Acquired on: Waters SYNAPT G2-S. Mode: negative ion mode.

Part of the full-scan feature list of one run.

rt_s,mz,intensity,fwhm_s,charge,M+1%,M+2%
432,553.102,1.5e3,23,1,40,-
432,268.037,1.4e3,8,-,-,-
432,425.182,1.2e3,8,-,-,-
432,277.021,1.2e3,12,-,-,-
432,323.153,5.7e2,12,-,-,-
432,162.023,4.2e2,4,-,-,-
432,224.047,3.6e2,10,-,-,-
432,239.035,3.1e2,9,-,-,-
432,666.318,3.0e2,4,-,-,-
432,575.085,2.9e2,19,-,-,-
433,328.123,1.4e3,8,1,20,-
433,243.160,1.3e3,3,-,-,-
433,263.128,6.1e2,10,-,-,-
433,345.192,6.0e2,6,-,-,-
433,405.155,4.3e2,6,-,-,-
433,314.107,2.9e2,11,-,-,-
434,195.139,3.7e3,5,1,14,-
434,333.192,2.5e3,4,-,-,-
434,342.138,1.8e3,22,1,23,-
434,231.033,7.4e2,13,-,-,-
434,582.273,5.3e2,9,1,40,-
434,259.009,2.4e2,7,-,-,-
435,228.160,1.4e3,5,-,-,-
435,377.234,4.3e2,6,-,-,-
436,240.160,1.0e3,6,-,-,-
436,417.196,9.5e2,5,-,-,-
436,254.997,9.1e2,10,-,-,-
436,395.207,7.3e2,7,-,-,-
436,547.017,5.3e2,23,-,-,-
436,195.046,5.3e2,10,-,-,-
436,223.040,3.7e2,13,-,-,-
436,312.127,3.1e2,9,-,-,-
437,252.043,1.4e3,8,-,-,-
437,288.001,8.3e2,9,-,-,-
437,175.040,3.8e2,9,-,-,-
437,367.013,3.3e2,9,-,-,-
437,257.011,2.7e2,22,-,-,-
438,226.144,3.9e3,8,-,-,-
438,413.182,3.0e3,4,-,-,-
438,252.160,2.5e3,5,-,-,-
438,243.160,1.8e3,5,-,-,-
438,253.144,1.2e3,16,1,21,-
438,393.028,9.0e2,9,1,25,-
438,481.170,5.0e2,4,-,-,-
439,496.275,2.0e3,7,1,32,-
439,365.194,1.1e3,11,1,19,-
439,377.034,9.8e2,7,-,-,-
439,311.186,6.0e2,8,-,-,-
439,356.154,3.8e2,10,-,-,-
441,593.298,2.6e3,7,-,-,-
441,525.035,2.5e3,61,1,28,-
441,314.052,6.1e2,11,-,-,-
441,294.109,3.2e2,7,-,-,-
441,297.077,3.1e2,8,-,-,-
441,362.982,3.0e2,8,-,-,-
442,513.071,6.0e2,34,-,-,-
442,413.218,5.5e2,6,-,-,-
442,530.066,5.1e2,12,-,-,-
442,279.160,5.0e2,6,-,-,-
442,393.156,4.6e2,10,-,-,-
442,251.095,3.8e2,15,-,-,-
442,470.188,3.7e2,14,-,-,-
442,195.069,3.3e2,7,-,-,-
442,551.047,3.2e2,38,-,-,-
443,353.124,3.0e3,5,1,15,-
443,309.134,2.6e3,8,1,17,-
443,264.124,2.2e3,4,-,-,-
443,364.997,1.6e3,9,1,19,-
443,285.040,1.2e3,13,-,-,-
443,183.139,7.5e2,8,-,-,-
443,533.235,7.0e2,7,1,22,-
443,530.070,5.6e2,19,-,-,-
443,953.439,5.6e2,42,-,-,-
443,253.053,3.2e2,11,-,-,-
444,380.975,3.0e3,8,1,17,17
444,268.037,8.6e2,9,-,-,-
444,377.197,7.5e2,5,-,-,-
444,313.061,5.6e2,17,-,-,-
444,301.017,5.6e2,5,-,-,-
444,376.998,4.8e2,6,-,-,-
444,295.122,3.5e2,11,-,-,-
444,441.201,2.7e2,9,-,-,-
445,193.088,7.7e2,11,-,-,-
445,447.242,7.0e2,7,-,-,-
445,327.051,6.4e2,8,-,-,-
445,379.211,3.2e2,5,-,-,-
445,348.185,2.6e2,9,-,-,-
446,1113.549,2.3e3,4,1,67,21
446,1067.545,2.1e3,4,1,60,-
446,381.192,1.2e3,4,1,19,-
446,258.992,5.2e2,12,-,-,-
446,541.031,4.9e2,10,-,-,-
446,447.237,3.5e2,9,-,-,-
446,295.118,3.3e2,12,-,-,-
446,286.042,2.9e2,4,-,-,-
447,284.032,2.1e3,11,-,-,-
447,588.212,3.0e2,25,-,-,-
447,368.153,2.9e2,11,-,-,-
448,400.998,5.2e2,7,-,-,-
448,367.178,4.4e2,7,-,-,-
448,637.300,3.3e2,7,-,-,-
448,207.139,2.8e2,5,-,-,-
448,302.143,2.5e2,14,-,-,-
449,525.248,1.8e3,7,-,-,-
449,290.143,1.4e3,10,1,19,-
449,207.069,1.2e3,13,-,-,-
449,349.038,8.2e2,8,1,33,-
449,233.117,6.0e2,6,-,-,-
449,400.994,4.9e2,9,-,-,-
449,793.351,4.7e2,4,-,-,-
449,357.142,4.6e2,8,-,-,-
449,365.188,4.1e2,8,-,-,-
449,293.178,2.9e2,9,-,-,-
449,392.992,2.8e2,10,-,-,-
450,277.144,1.1e3,5,-,-,-
450,1083.544,4.4e2,5,-,-,-
450,409.190,4.3e2,9,-,-,-
450,353.029,2.9e2,7,-,-,-
450,431.169,2.8e2,14,-,-,-
452,349.166,1.8e3,21,1,20,-
452,329.106,1.3e3,7,-,-,-
452,389.196,9.7e2,6,-,-,-
452,351.016,4.0e2,7,-,-,-
452,624.325,3.8e2,5,1,48,-
453,311.223,2.0e3,6,-,-,-
453,183.102,1.1e3,8,-,-,-
453,400.087,6.0e2,9,1,35,-
453,499.219,4.7e2,8,-,-,-
454,365.033,2.0e3,8,1,21,7
454,313.111,7.4e2,9,-,-,-
454,395.206,5.9e2,5,-,-,-
454,358.133,5.4e2,10,-,-,-
454,285.076,5.1e2,9,-,-,-
454,277.107,4.5e2,6,-,-,-
455,335.186,5.1e2,7,1,32,-
455,551.053,3.8e2,12,-,-,-
455,199.996,3.8e2,14,-,-,-
455,186.979,2.8e2,9,-,-,-
455,241.145,2.6e2,8,-,-,-
456,359.063,9.7e2,7,-,-,-
456,389.269,6.5e2,5,-,-,-
456,471.087,4.1e2,14,-,-,-
456,321.042,3.2e2,16,-,-,-
456,954.453,2.4e2,5,-,-,-
457,309.101,1.4e3,13,1,13,-
457,315.253,7.0e2,3,-,-,-
457,130.966,4.1e2,19,-,-,-
457,311.148,2.5e2,6,-,-,-
457,326.142,2.4e2,19,-,-,-
458,361.166,6.9e2,14,-,-,-
458,342.138,5.7e2,17,-,-,-
459,309.207,4.1e2,16,-,-,-
459,243.195,4.1e2,6,-,-,-
459,200.985,2.4e2,9,-,-,-
460,275.095,8.8e2,12,1,18,-
460,343.212,8.7e2,3,-,-,-
460,309.171,6.8e2,9,-,-,-
460,954.442,3.5e2,45,-,-,-
461,376.997,3.5e2,12,-,-,-
461,384.188,2.4e2,6,-,-,-
463,535.255,2.8e3,5,-,-,-
463,611.137,4.6e2,11,-,-,-
463,393.195,3.6e2,11,-,-,-
463,351.055,2.7e2,15,-,-,-
464,397.224,3.7e2,6,-,-,-
464,611.142,2.9e2,29,-,-,-
464,377.157,2.8e2,5,-,-,-
464,602.193,2.6e2,34,-,-,-
466,351.181,2.4e3,12,1,26,-
466,301.158,7.1e2,11,-,-,-
466,271.191,4.2e2,4,-,-,-
466,499.176,3.0e2,44,-,-,-
467,313.238,3.8e3,4,-,-,-
467,293.139,2.6e3,13,1,20,-
467,359.208,1.6e3,5,-,-,-
467,342.229,1.2e3,8,-,-,-
467,194.081,1.1e3,3,-,-,-
467,469.184,7.9e2,3,-,-,-
467,323.022,4.6e2,7,-,-,-
467,253.108,3.7e2,6,-,-,-
467,372.185,3.5e2,14,-,-,-
467,273.031,3.1e2,11,-,-,-
468,236.097,3.0e2,8,-,-,-
468,283.984,2.6e2,4,-,-,-
469,379.013,1.3e3,9,1,21,-
469,268.037,6.6e2,6,-,-,-
469,398.125,3.1e2,13,-,-,-
470,283.061,2.7e3,9,1,20,-
471,335.059,2.1e3,9,1,24,-
471,199.996,5.2e2,6,-,-,-
471,401.161,4.3e2,7,-,-,-
471,375.180,3.6e2,11,-,-,-
471,385.078,2.9e2,10,-,-,-
472,313.238,2.3e3,5,-,-,-
472,333.136,2.9e2,11,-,-,-
472,305.136,2.8e2,9,-,-,-
474,529.066,1.7e3,70,-,-,-
474,355.121,4.8e2,11,-,-,-
474,187.098,2.5e2,16,-,-,-
475,311.222,1.2e3,5,1,25,-
